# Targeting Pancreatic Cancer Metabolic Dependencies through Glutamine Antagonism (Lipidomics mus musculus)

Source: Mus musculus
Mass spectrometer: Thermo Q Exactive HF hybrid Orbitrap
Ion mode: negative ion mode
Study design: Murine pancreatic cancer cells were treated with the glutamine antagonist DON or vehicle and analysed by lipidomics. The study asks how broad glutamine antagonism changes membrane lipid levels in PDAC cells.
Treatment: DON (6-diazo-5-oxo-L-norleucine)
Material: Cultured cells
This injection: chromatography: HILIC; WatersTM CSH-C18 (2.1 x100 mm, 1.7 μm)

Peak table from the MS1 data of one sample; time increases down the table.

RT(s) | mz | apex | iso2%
114 | 533.1336 | 1.1e4 | 43
114 | 483.1737 | 9.3e3 | -
114 | 530.1112 | 8.8e3 | -
114 | 423.1521 | 8.7e3 | -
114 | 707.1693 | 7.7e3 | -
114 | 495.1398 | 5.8e3 | -
114 | 421.1669 | 5.6e3 | -
116 | 381.2801 | 3.0e4 | -
118 | 485.0688 | 6.9e3 | -
119 | 485.2827 | 1.1e4 | -
120 | 381.1134 | 2.0e4 | -
120 | 387.0263 | 8.3e3 | -
120 | 447.0637 | 6.9e3 | -
120 | 382.2387 | 6.1e3 | -
120 | 362.1586 | 5.7e3 | -
121 | 438.3223 | 2.1e4 | -
121 | 424.3064 | 1.8e4 | -
121 | 626.4788 | 1.5e4 | -
121 | 757.6105 | 1.4e4 | -
121 | 352.9778 | 1.4e4 | -
121 | 437.0793 | 1.2e4 | -
121 | 441.2965 | 1.2e4 | -
121 | 420.9656 | 1.2e4 | -
121 | 452.3378 | 1.0e4 | -
121 | 373.0450 | 9.8e3 | -
121 | 771.6255 | 9.6e3 | -
121 | 410.2910 | 7.3e3 | -
121 | 446.2675 | 7.1e3 | -
121 | 407.2832 | 7.0e3 | -
121 | 913.5584 | 7.0e3 | -
121 | 700.9081 | 6.6e3 | -
121 | 421.3295 | 6.1e3 | -
121 | 374.0136 | 5.3e3 | -
123 | 425.3018 | 3.3e4 | -
123 | 449.3128 | 3.2e4 | -
123 | 455.3124 | 2.8e4 | -
123 | 491.3591 | 2.2e4 | -
123 | 550.2431 | 2.2e4 | -
123 | 698.9114 | 1.3e4 | -
123 | 419.3200 | 1.2e4 | -
123 | 679.3080 | 1.1e4 | -
123 | 640.4947 | 1.1e4 | -
123 | 463.2482 | 1.1e4 | -
123 | 433.3352 | 1.0e4 | -
123 | 352.2129 | 8.8e3 | -
123 | 739.4430 | 8.2e3 | -
123 | 536.2272 | 8.2e3 | -
123 | 409.2447 | 7.2e3 | -
123 | 460.2834 | 7.1e3 | -
123 | 740.4607 | 6.5e3 | -
123 | 412.9175 | 6.2e3 | -
123 | 551.8799 | 5.9e3 | -
123 | 363.2153 | 5.9e3 | -
123 | 371.0657 | 5.7e3 | -
123 | 899.5420 | 5.7e3 | -
123 | 446.2580 | 5.6e3 | -
123 | 756.4854 | 5.6e3 | -
123 | 632.2461 | 5.6e3 | -
123 | 403.2543 | 5.2e3 | -
123 | 464.3302 | 5.1e3 | -
124 | 688.4983 | 4.3e4 | -
124 | 553.8749 | 4.1e4 | -
124 | 702.5142 | 3.7e4 | -
124 | 539.8591 | 3.5e4 | -
124 | 522.2834 | 3.3e4 | -
124 | 705.4884 | 3.1e4 | -
124 | 571.2888 | 3.0e4 | -
124 | 438.2647 | 2.0e4 | -
124 | 401.2573 | 1.7e4 | -
124 | 525.8435 | 1.6e4 | -
124 | 469.8533 | 1.4e4 | -
124 | 526.3149 | 1.3e4 | -
124 | 451.8429 | 1.3e4 | -
124 | 678.4697 | 1.1e4 | -
124 | 448.9965 | 1.1e4 | -
124 | 439.2811 | 1.1e4 | -
124 | 784.5170 | 1.0e4 | -
124 | 549.8806 | 8.4e3 | -
124 | 455.8380 | 8.1e3 | -
124 | 367.2311 | 7.9e3 | -
124 | 637.8970 | 7.8e3 | -
124 | 358.1512 | 7.8e3 | -
124 | 785.6413 | 7.4e3 | -
124 | 553.9112 | 7.4e3 | -
124 | 512.2990 | 7.2e3 | -
124 | 408.9159 | 7.1e3 | -
124 | 540.2142 | 6.7e3 | -
124 | 351.1448 | 6.4e3 | -
124 | 483.2729 | 6.3e3 | -
124 | 351.0836 | 5.7e3 | -
124 | 358.9460 | 5.5e3 | -
124 | 365.2332 | 5.2e3 | -
125 | 770.5019 | 1.1e4 | -
125 | 525.2635 | 1.0e4 | -
125 | 564.2587 | 1.0e4 | -
125 | 376.2258 | 7.5e3 | -
125 | 437.1674 | 6.9e3 | -
125 | 460.2739 | 6.3e3 | -
125 | 375.9851 | 5.9e3 | -
125 | 567.2333 | 5.9e3 | -
125 | 468.9705 | 5.8e3 | -
127 | 503.2061 | 3.0e4 | -
127 | 571.1936 | 2.1e4 | -
127 | 701.3897 | 1.2e4 | -
127 | 506.1804 | 1.2e4 | -
127 | 479.1616 | 1.1e4 | -
127 | 653.1971 | 7.8e3 | -
127 | 394.1482 | 7.6e3 | -
127 | 459.1595 | 7.2e3 | -
127 | 563.1342 | 7.0e3 | -
127 | 436.3218 | 6.1e3 | -
127 | 437.1767 | 5.8e3 | -
128 | 397.1585 | 4.2e4 | 34
128 | 459.1495 | 2.7e4 | 11
128 | 585.2096 | 9.2e3 | -
129 | 509.2885 | 5.5e4 | -
129 | 355.2280 | 2.0e4 | -
129 | 367.2441 | 1.0e4 | -
129 | 639.1816 | 7.7e3 | -
129 | 482.1361 | 5.7e3 | -
131 | 396.2545 | 1.5e4 | -
131 | 552.3311 | 1.5e4 | -
131 | 448.3436 | 8.6e3 | -
131 | 351.2443 | 5.4e3 | -
131 | 394.2632 | 5.3e3 | -
132 | 538.3154 | 6.4e3 | -
134 | 450.2631 | 6.7e3 | -
134 | 440.2810 | 5.2e3 | -
136 | 623.3211 | 1.6e4 | -
137 | 411.2544 | 5.4e3 | -
140 | 418.3542 | 3.6e4 | -
140 | 404.3384 | 1.6e4 | -
140 | 364.9513 | 6.3e3 | -
140 | 390.3230 | 5.3e3 | -
141 | 436.3435 | 5.5e4 | 5
144 | 583.3260 | 1.2e4 | -
145 | 387.2333 | 2.0e4 | -
149 | 432.9390 | 5.7e3 | -
154 | 426.9819 | 3.2e4 | -
154 | 424.2858 | 2.6e4 | -
154 | 481.2992 | 1.5e4 | -
155 | 358.9948 | 5.0e4 | -
155 | 777.5870 | 3.0e4 | -
155 | 578.2745 | 2.8e4 | -
155 | 739.4430 | 2.4e4 | -
155 | 412.9668 | 1.4e4 | -
155 | 373.2817 | 1.3e4 | -
155 | 467.3121 | 1.1e4 | -
155 | 404.2668 | 1.1e4 | -
155 | 351.0835 | 1.1e4 | -
155 | 600.3493 | 8.7e3 | -
155 | 502.9683 | 8.2e3 | -
155 | 393.2941 | 8.1e3 | -
155 | 358.9458 | 6.7e3 | -
155 | 464.3302 | 6.4e3 | -
157 | 827.6886 | 5.4e4 | -
157 | 762.5677 | 4.9e4 | -
157 | 654.5103 | 4.8e4 | -
157 | 841.7044 | 4.4e4 | -
157 | 776.5835 | 3.3e4 | -
157 | 668.5260 | 3.3e4 | -
157 | 378.2416 | 3.3e4 | -
157 | 491.3588 | 3.1e4 | -
157 | 449.3125 | 2.3e4 | -
157 | 435.2750 | 2.3e4 | -
157 | 465.0625 | 2.1e4 | -
157 | 438.3222 | 2.0e4 | -
157 | 419.3197 | 1.8e4 | -
157 | 358.1509 | 1.7e4 | -
157 | 433.3356 | 1.7e4 | -
157 | 488.3146 | 1.5e4 | -
157 | 498.3591 | 1.5e4 | -
157 | 402.2697 | 1.5e4 | -
157 | 395.2588 | 1.5e4 | -
157 | 460.3538 | 1.4e4 | -
157 | 393.2852 | 1.4e4 | -
157 | 686.4999 | 1.3e4 | -
157 | 586.3339 | 1.3e4 | -
157 | 963.6632 | 1.1e4 | -
157 | 352.2128 | 1.1e4 | -
157 | 394.2724 | 1.1e4 | -
157 | 447.0638 | 1.1e4 | -
157 | 464.0087 | 1.1e4 | -
157 | 470.3038 | 9.8e3 | -
157 | 481.2780 | 9.3e3 | -
157 | 437.1833 | 9.1e3 | -
157 | 977.6784 | 8.9e3 | -
157 | 901.6323 | 8.2e3 | -
157 | 498.3074 | 7.0e3 | -
157 | 549.8807 | 6.1e3 | -
157 | 374.0134 | 5.6e3 | -
158 | 440.9979 | 2.8e4 | -
158 | 451.1901 | 2.4e4 | -
158 | 799.6572 | 1.8e4 | -
158 | 790.5992 | 1.7e4 | -
158 | 488.3048 | 1.6e4 | -
158 | 474.2890 | 1.6e4 | -
158 | 480.3690 | 1.6e4 | -
158 | 521.2751 | 1.4e4 | -
158 | 887.6168 | 1.4e4 | -
158 | 421.2596 | 1.4e4 | -
158 | 409.2444 | 1.2e4 | -
158 | 449.3605 | 1.2e4 | -
158 | 516.9839 | 1.0e4 | -
158 | 632.5623 | 9.2e3 | -
158 | 395.1245 | 8.9e3 | -
158 | 873.6002 | 7.9e3 | -
158 | 479.2649 | 7.3e3 | -
158 | 426.9333 | 7.3e3 | -
158 | 358.8915 | 5.4e3 | -
159 | 450.5328 | 4.4e4 | -
159 | 505.3746 | 2.6e4 | -
159 | 463.3278 | 2.3e4 | -
159 | 469.3278 | 2.2e4 | -
159 | 483.3432 | 2.1e4 | -
159 | 474.2985 | 1.9e4 | -
159 | 434.9811 | 1.7e4 | -
159 | 491.2797 | 1.4e4 | -
159 | 448.9967 | 1.2e4 | -
159 | 391.1738 | 1.1e4 | -
159 | 564.2591 | 9.7e3 | -
159 | 421.2990 | 8.5e3 | -
159 | 595.2649 | 6.8e3 | -
159 | 405.3039 | 6.8e3 | -
159 | 969.6195 | 6.4e3 | -
160 | 380.2571 | 3.7e4 | -
160 | 373.0103 | 3.7e4 | -
160 | 429.2886 | 3.5e4 | 28
160 | 477.3444 | 2.7e4 | -
160 | 588.4093 | 1.5e4 | -
160 | 523.0008 | 1.2e4 | -
160 | 371.2226 | 1.2e4 | -
160 | 373.0450 | 1.1e4 | -
160 | 567.3502 | 7.7e3 | -
162 | 553.8751 | 4.2e4 | -
162 | 540.3308 | 3.4e4 | -
162 | 479.2835 | 3.1e4 | -
162 | 539.8592 | 2.6e4 | -
162 | 469.8538 | 1.2e4 | -
162 | 592.2905 | 1.2e4 | -
162 | 553.2952 | 1.1e4 | -
162 | 553.9113 | 9.7e3 | -
162 | 451.8428 | 7.1e3 | -
162 | 525.8434 | 7.0e3 | -
162 | 455.8376 | 5.7e3 | -
163 | 480.3095 | 1.3e4 | -
163 | 622.3342 | 8.1e3 | -
163 | 681.3241 | 7.8e3 | -
164 | 387.0263 | 2.2e4 | -
164 | 524.2996 | 1.3e4 | -
164 | 537.0167 | 1.1e4 | -
164 | 469.0292 | 1.1e4 | -
164 | 381.0091 | 9.7e3 | -
164 | 636.3502 | 7.9e3 | -
164 | 362.9819 | 7.1e3 | -
164 | 463.0123 | 6.7e3 | -
164 | 390.0007 | 6.6e3 | -
164 | 472.0039 | 5.1e3 | -
167 | 358.2390 | 7.0e3 | -
170 | 573.3910 | 5.0e4 | 5
170 | 655.3943 | 1.4e4 | -
170 | 513.3693 | 1.3e4 | -
170 | 737.3979 | 6.7e3 | -
170 | 590.3812 | 6.2e3 | -
170 | 563.3622 | 6.0e3 | -
171 | 452.2787 | 1.4e4 | -
171 | 586.4004 | 1.1e4 | -
171 | 669.4101 | 8.3e3 | -
171 | 648.3512 | 6.4e3 | -
171 | 506.3254 | 6.4e3 | -
172 | 566.3470 | 2.1e4 | -
172 | 401.0867 | 1.8e4 | -
174 | 411.2756 | 5.7e3 | -
175 | 539.8600 | 1.3e4 | -
175 | 596.8944 | 5.6e3 | -
175 | 525.8442 | 5.3e3 | -
177 | 444.2040 | 4.8e4 | 10
177 | 461.2914 | 2.0e4 | -
177 | 437.2468 | 8.0e3 | 31
177 | 447.2758 | 7.2e3 | -
177 | 485.3383 | 5.9e3 | -
179 | 355.2282 | 5.6e4 | -
179 | 478.2943 | 3.6e4 | -
181 | 538.3519 | 1.8e4 | -
181 | 524.3361 | 5.8e3 | -
184 | 381.2050 | 2.8e4 | -
184 | 384.1795 | 2.6e4 | -
184 | 367.1892 | 2.2e4 | -
184 | 449.1924 | 1.1e4 | -
184 | 357.1606 | 1.0e4 | -
184 | 463.2084 | 6.9e3 | -
184 | 531.1956 | 5.3e3 | -
185 | 387.2756 | 1.8e4 | -
185 | 446.3854 | 9.3e3 | -
187 | 695.3131 | 1.9e4 | -
187 | 698.2876 | 6.9e3 | -
187 | 681.2974 | 5.4e3 | -
188 | 526.3517 | 3.0e4 | -
188 | 608.3554 | 8.9e3 | -
188 | 622.3711 | 5.8e3 | -
189 | 423.2756 | 2.9e4 | -
189 | 413.2466 | 2.8e4 | 37
189 | 466.3305 | 1.3e4 | -
189 | 478.3905 | 1.2e4 | -
189 | 564.3676 | 7.9e3 | -
190 | 387.0265 | 1.6e4 | -
190 | 469.0294 | 1.0e4 | -
190 | 381.0094 | 6.9e3 | -
192 | 518.2867 | 8.5e3 | -
193 | 481.2997 | 7.6e3 | -
194 | 463.3068 | 1.8e4 | -
194 | 439.2622 | 6.4e3 | -
196 | 552.3677 | 2.3e4 | -
196 | 634.3711 | 9.6e3 | -
196 | 492.3465 | 8.3e3 | -
196 | 361.9697 | 7.2e3 | -
196 | 449.2913 | 5.4e3 | -
196 | 648.3870 | 5.2e3 | -
197 | 435.2908 | 3.5e4 | -
197 | 523.2767 | 5.9e3 | -
198 | 413.2912 | 1.6e4 | -
198 | 520.3024 | 1.2e4 | -
198 | 506.2865 | 6.0e3 | -
198 | 399.2753 | 5.3e3 | -
198 | 496.2580 | 5.2e3 | -
198 | 393.2949 | 5.2e3 | -
200 | 462.2995 | 3.0e4 | -
200 | 425.2914 | 6.7e3 | -
201 | 421.3175 | 5.2e3 | -
205 | 546.3182 | 9.3e3 | -
206 | 504.2039 | 5.3e4 | 8
206 | 491.2956 | 1.6e4 | -
206 | 443.2957 | 1.1e4 | -
206 | 463.2892 | 9.0e3 | -
207 | 357.2224 | 1.6e4 | 20
207 | 447.0640 | 8.2e3 | -
207 | 582.3778 | 6.7e3 | -
207 | 393.1246 | 6.4e3 | -
207 | 426.9333 | 5.7e3 | -
209 | 467.3487 | 5.4e4 | -
209 | 440.3300 | 5.1e4 | 39
209 | 481.3641 | 5.1e4 | -
209 | 457.3203 | 3.0e4 | 31
209 | 491.3592 | 2.6e4 | -
209 | 419.3199 | 1.7e4 | -
209 | 449.3125 | 1.7e4 | -
209 | 606.3061 | 1.4e4 | -
209 | 581.3264 | 1.4e4 | -
209 | 739.4434 | 1.2e4 | -
209 | 674.6097 | 1.2e4 | -
209 | 440.2837 | 1.2e4 | -
209 | 587.5079 | 1.2e4 | -
209 | 869.7354 | 1.2e4 | -
209 | 430.3012 | 1.0e4 | -
209 | 409.2446 | 1.0e4 | -
209 | 660.5939 | 1.0e4 | -
209 | 393.2947 | 9.8e3 | -
209 | 494.3849 | 9.3e3 | -
209 | 358.1512 | 9.2e3 | -
209 | 620.3215 | 8.8e3 | -
209 | 469.2657 | 8.1e3 | -
209 | 519.3107 | 7.5e3 | -
209 | 432.2981 | 7.0e3 | -
209 | 883.7514 | 7.0e3 | -
209 | 365.2332 | 7.0e3 | -
209 | 455.2505 | 6.8e3 | -
209 | 434.3386 | 6.4e3 | -
209 | 628.3812 | 6.3e3 | -
209 | 371.0658 | 6.2e3 | -
209 | 614.3655 | 6.2e3 | -
209 | 521.2754 | 6.2e3 | -
209 | 502.3206 | 6.2e3 | -
209 | 351.1448 | 5.9e3 | -
209 | 696.5578 | 5.8e3 | -
209 | 394.9659 | 5.7e3 | -
209 | 737.4275 | 5.6e3 | -
209 | 359.9982 | 5.6e3 | -
209 | 623.2964 | 5.4e3 | -
209 | 688.3091 | 5.3e3 | -
209 | 374.3274 | 5.3e3 | -
210 | 393.2856 | 1.6e4 | -
210 | 367.1502 | 1.1e4 | -
210 | 409.2360 | 1.1e4 | -
210 | 516.3363 | 1.1e4 | -
210 | 394.1482 | 9.6e3 | -
210 | 373.0451 | 9.0e3 | -
210 | 480.3693 | 8.9e3 | -
210 | 375.9852 | 8.8e3 | -
210 | 412.2104 | 8.3e3 | -
210 | 421.2991 | 8.1e3 | -
210 | 401.2907 | 7.2e3 | -
210 | 493.0523 | 6.5e3 | -
210 | 381.0092 | 6.1e3 | -
210 | 477.3921 | 5.3e3 | -
210 | 576.9735 | 5.2e3 | -
211 | 425.2911 | 2.2e4 | -
213 | 439.3066 | 5.4e4 | -
213 | 508.9854 | 1.4e4 | -
213 | 415.2622 | 1.3e4 | -
213 | 554.5158 | 7.9e3 | -
